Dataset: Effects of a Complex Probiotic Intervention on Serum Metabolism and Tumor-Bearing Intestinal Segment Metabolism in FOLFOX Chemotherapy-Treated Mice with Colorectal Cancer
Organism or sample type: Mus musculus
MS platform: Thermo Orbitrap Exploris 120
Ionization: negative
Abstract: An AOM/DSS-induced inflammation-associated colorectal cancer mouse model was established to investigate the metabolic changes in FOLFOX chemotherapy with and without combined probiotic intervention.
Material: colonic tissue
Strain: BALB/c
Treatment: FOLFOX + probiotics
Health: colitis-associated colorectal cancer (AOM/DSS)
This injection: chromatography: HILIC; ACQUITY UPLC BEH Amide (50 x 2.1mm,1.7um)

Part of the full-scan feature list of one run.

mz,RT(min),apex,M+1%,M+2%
615.234,1.40,8.4e5,31,-
135.894,1.40,8.3e5,-,-
328.096,1.40,5.7e5,-,-
206.081,1.40,5.7e5,-,-
592.224,1.40,5.4e5,33,-
871.579,1.40,2.9e5,53,-
614.208,1.40,2.9e5,-,-
723.514,1.40,2.9e5,-,-
784.210,1.40,1.9e5,-,-
471.240,1.40,1.9e5,-,-
1029.574,1.40,1.8e5,-,-
289.120,1.40,1.6e5,-,-
292.012,1.40,1.6e5,-,-
786.507,1.40,1.4e5,-,-
251.078,1.42,1.0e6,12,-
116.972,1.42,5.4e5,-,-
189.112,1.42,3.5e5,-,-
84.009,1.42,3.3e5,-,-
586.200,1.42,2.8e5,-,-
118.969,1.42,2.2e5,-,-
82.954,1.42,1.9e5,-,-
156.004,1.43,3.9e5,-,-
570.225,1.43,3.3e5,-,-
210.949,1.43,1.8e5,-,-
129.055,1.44,6.1e5,-,-
438.193,1.44,4.3e5,25,-
165.019,1.44,3.9e5,-,-
267.080,1.44,2.7e5,-,-
211.946,1.44,2.5e5,-,-
173.885,1.44,1.9e5,-,-
137.010,1.44,1.9e5,-,-
146.024,1.44,1.7e5,-,-
287.054,1.44,1.6e5,-,-
294.008,1.44,1.4e5,-,-
506.287,1.44,1.3e5,-,-
135.920,1.45,8.5e5,-,-
112.003,1.45,2.1e5,-,-
356.217,1.45,1.3e5,-,-
117.928,1.46,2.5e5,-,-
210.062,1.46,1.3e5,-,-
164.021,1.47,1.2e6,-,-
416.210,1.47,8.7e5,25,-
259.042,1.47,7.7e5,-,-
97.004,1.47,7.3e5,-,-
102.019,1.47,6.1e5,-,-
510.251,1.47,5.3e5,33,-
98.020,1.47,4.8e5,-,-
373.970,1.47,3.9e5,-,-
210.043,1.47,2.9e5,-,-
158.033,1.47,2.8e5,-,-
245.012,1.47,2.6e5,-,-
400.989,1.47,2.4e5,-,-
359.993,1.47,2.1e5,-,-
579.388,1.47,1.8e5,-,-
412.090,1.47,1.7e5,-,-
367.053,1.47,1.5e5,-,-
190.035,1.48,1.3e6,-,-
339.057,1.48,7.7e5,-,-
357.997,1.48,6.5e5,-,-
288.609,1.48,6.3e5,41,-
576.228,1.48,6.0e5,29,-
195.010,1.48,5.7e5,-,-
114.030,1.48,5.7e5,-,-
220.031,1.48,5.1e5,-,-
598.210,1.48,3.2e5,-,-
214.995,1.48,3.2e5,-,-
385.015,1.48,3.0e5,-,-
614.183,1.48,2.7e5,-,-
188.035,1.48,2.6e5,-,-
375.968,1.48,2.0e5,-,-
239.039,1.48,1.9e5,-,-
140.009,1.48,1.6e5,-,-
399.095,1.48,1.6e5,-,-
230.968,1.48,1.5e5,-,-
734.273,1.48,1.5e5,-,-
840.575,1.49,2.1e5,49,-
278.050,1.49,1.3e5,-,-
234.062,1.49,1.3e5,-,-
181.050,1.50,1.4e6,10,-
243.170,1.50,8.3e5,-,-
476.276,1.50,2.4e5,-,-
163.040,1.50,2.1e5,-,-
816.575,1.50,1.9e5,56,-
174.023,1.50,1.7e5,-,-
868.607,1.50,1.6e5,-,-
256.068,1.50,1.3e5,-,-
209.948,1.52,1.5e6,-,-
162.939,1.52,6.0e5,-,-
164.057,1.52,2.9e5,-,-
99.021,1.52,2.8e5,-,-
112.015,1.52,1.9e5,-,-
572.324,1.52,1.9e5,-,-
498.311,1.52,1.5e5,-,-
371.242,1.53,3.5e5,-,-
198.907,1.53,1.8e5,-,-
525.330,1.53,1.4e5,-,-
225.926,1.53,1.4e5,-,-
162.042,1.54,4.8e5,-,-
305.054,1.54,3.3e5,-,-
404.209,1.54,2.2e5,-,-
